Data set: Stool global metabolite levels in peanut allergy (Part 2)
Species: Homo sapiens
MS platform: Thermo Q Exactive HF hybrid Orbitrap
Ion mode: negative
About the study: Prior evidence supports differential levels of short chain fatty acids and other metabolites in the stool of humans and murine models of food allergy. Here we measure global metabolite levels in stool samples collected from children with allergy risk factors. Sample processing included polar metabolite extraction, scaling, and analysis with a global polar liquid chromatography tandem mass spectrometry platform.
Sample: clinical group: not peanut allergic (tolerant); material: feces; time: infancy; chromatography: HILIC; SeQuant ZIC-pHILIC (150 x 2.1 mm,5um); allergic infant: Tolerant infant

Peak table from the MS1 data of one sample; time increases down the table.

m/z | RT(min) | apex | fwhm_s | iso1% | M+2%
93.018 | 19.45 | 3.8e4 | 20 | - | -
96.976 | 19.49 | 4.9e4 | 27 | - | -
134.960 | 19.51 | 9.7e4 | 236 | - | -
114.055 | 19.51 | 6.7e4 | 94 | - | -
89.038 | 19.51 | 6.6e4 | 8 | - | -
128.035 | 19.53 | 3.7e4 | 8 | - | -
105.935 | 19.57 | 4.0e4 | 10 | - | -
91.038 | 19.62 | 5.3e4 | 8 | - | -
94.996 | 19.62 | 3.7e4 | 21 | - | -
140.965 | 19.64 | 5.7e4 | 21 | 14 | 22
96.976 | 19.64 | 3.6e4 | 10 | - | -
103.039 | 19.66 | 1.1e5 | 239 | - | -
105.935 | 19.66 | 3.8e4 | 19 | - | -
89.008 | 19.68 | 6.2e4 | 17 | - | -
94.963 | 19.68 | 3.7e4 | 12 | - | -
89.039 | 19.72 | 6.4e4 | 13 | - | -
93.018 | 19.77 | 4.0e4 | 6 | - | -
89.038 | 19.79 | 6.1e4 | 5 | - | -
96.976 | 19.79 | 4.6e4 | 13 | - | -
122.967 | 19.81 | 1.9e5 | 106 | - | -
89.008 | 19.83 | 6.7e4 | 13 | - | -
94.963 | 19.83 | 4.2e4 | 12 | - | -
164.071 | 19.85 | 3.8e4 | 53 | - | -
180.958 | 19.88 | 5.5e4 | 74 | - | -
74.993 | 19.90 | 1.3e5 | 158 | 9 | -
96.959 | 19.94 | 4.3e4 | 27 | - | -
116.928 | 19.96 | 3.7e4 | 11 | - | -
89.038 | 20.01 | 6.6e4 | 15 | - | -
94.996 | 20.01 | 3.6e4 | 31 | - | -
101.023 | 20.03 | 5.3e4 | 55 | - | -
117.019 | 20.05 | 5.3e4 | 25 | - | -
89.009 | 20.05 | 4.4e4 | 12 | - | -
171.139 | 20.12 | 4.3e4 | 39 | - | -
89.038 | 20.14 | 6.4e4 | 15 | - | -
117.018 | 20.14 | 5.0e4 | 9 | - | -
105.935 | 20.14 | 4.3e4 | 67 | - | -
96.976 | 20.14 | 4.1e4 | 13 | - | -
76.969 | 20.14 | 3.9e4 | 26 | - | -
96.976 | 20.25 | 4.3e4 | 13 | - | -
93.018 | 20.29 | 4.5e4 | 44 | - | -
117.018 | 20.33 | 4.9e4 | 39 | - | -
195.086 | 20.35 | 4.3e4 | 22 | - | -
89.008 | 20.38 | 5.9e4 | 17 | - | -
129.055 | 20.38 | 4.3e4 | 58 | - | -
172.957 | 20.40 | 1.7e5 | 278 | - | -
143.071 | 20.40 | 1.1e5 | 112 | - | -
96.976 | 20.42 | 4.3e4 | 19 | - | -
128.035 | 20.44 | 3.6e4 | 19 | - | -
129.055 | 20.50 | 4.3e4 | 19 | - | -
94.963 | 20.50 | 3.9e4 | 9 | - | -
89.039 | 20.53 | 6.6e4 | 14 | - | -
235.953 | 20.53 | 5.4e4 | 442 | - | -
96.959 | 20.57 | 3.9e4 | 43 | - | -
89.008 | 20.59 | 6.7e4 | 27 | - | -
89.038 | 20.59 | 5.7e4 | 9 | - | -
171.138 | 20.59 | 4.8e4 | 51 | - | -
143.071 | 20.65 | 1.1e5 | 83 | - | -
94.992 | 20.65 | 1.0e5 | 84 | - | -
89.038 | 20.67 | 6.7e4 | 23 | - | -
116.928 | 20.67 | 3.8e4 | 30 | - | -
74.993 | 20.74 | 1.4e5 | 41 | - | -
93.018 | 20.74 | 3.7e4 | 6 | - | -
96.976 | 20.76 | 4.0e4 | 12 | - | -
89.008 | 20.85 | 6.2e4 | 5 | - | -
129.055 | 20.85 | 4.6e4 | 52 | - | -
117.018 | 21.03 | 5.7e4 | 31 | - | -
101.023 | 21.07 | 4.5e4 | 20 | - | -
93.018 | 21.10 | 4.2e4 | 25 | - | -
96.976 | 21.14 | 4.0e4 | 25 | - | -
101.023 | 21.16 | 4.7e4 | 15 | - | -
105.935 | 21.21 | 4.1e4 | 19 | - | -
94.963 | 21.21 | 3.8e4 | 40 | - | -
161.045 | 21.21 | 3.6e4 | 25 | - | -
89.038 | 21.25 | 6.5e4 | 17 | - | -
91.039 | 21.25 | 6.0e4 | 71 | - | -
180.958 | 21.27 | 6.1e4 | 275 | - | -
96.959 | 21.27 | 4.0e4 | 22 | - | -
114.055 | 21.34 | 5.7e4 | 40 | - | -
117.018 | 21.38 | 5.3e4 | 13 | - | -
96.976 | 21.38 | 3.8e4 | 8 | - | -
93.018 | 21.38 | 3.7e4 | 11 | - | -
101.023 | 21.47 | 4.3e4 | 37 | - | -
96.959 | 21.52 | 4.0e4 | 30 | - | -
94.963 | 21.52 | 3.8e4 | 26 | - | -
105.935 | 21.54 | 4.0e4 | 40 | - | -
89.008 | 21.61 | 6.7e4 | 29 | - | -
131.071 | 21.61 | 3.9e4 | 38 | - | -
129.055 | 21.63 | 4.6e4 | 17 | - | -
96.976 | 21.63 | 3.9e4 | 7 | - | -
93.018 | 21.65 | 3.8e4 | 19 | - | -
89.009 | 21.72 | 5.9e4 | 16 | - | -
89.039 | 21.76 | 5.9e4 | 12 | - | -
117.019 | 21.78 | 4.8e4 | 17 | - | -
140.965 | 21.80 | 7.5e4 | 301 | - | -
95.979 | 21.91 | 7.9e4 | 357 | - | -
262.907 | 21.91 | 5.9e4 | 373 | - | -
91.039 | 21.91 | 5.3e4 | 44 | - | -
131.071 | 21.91 | 4.2e4 | 8 | - | -
96.976 | 21.91 | 3.9e4 | 20 | - | -
89.038 | 21.98 | 6.8e4 | 13 | - | -
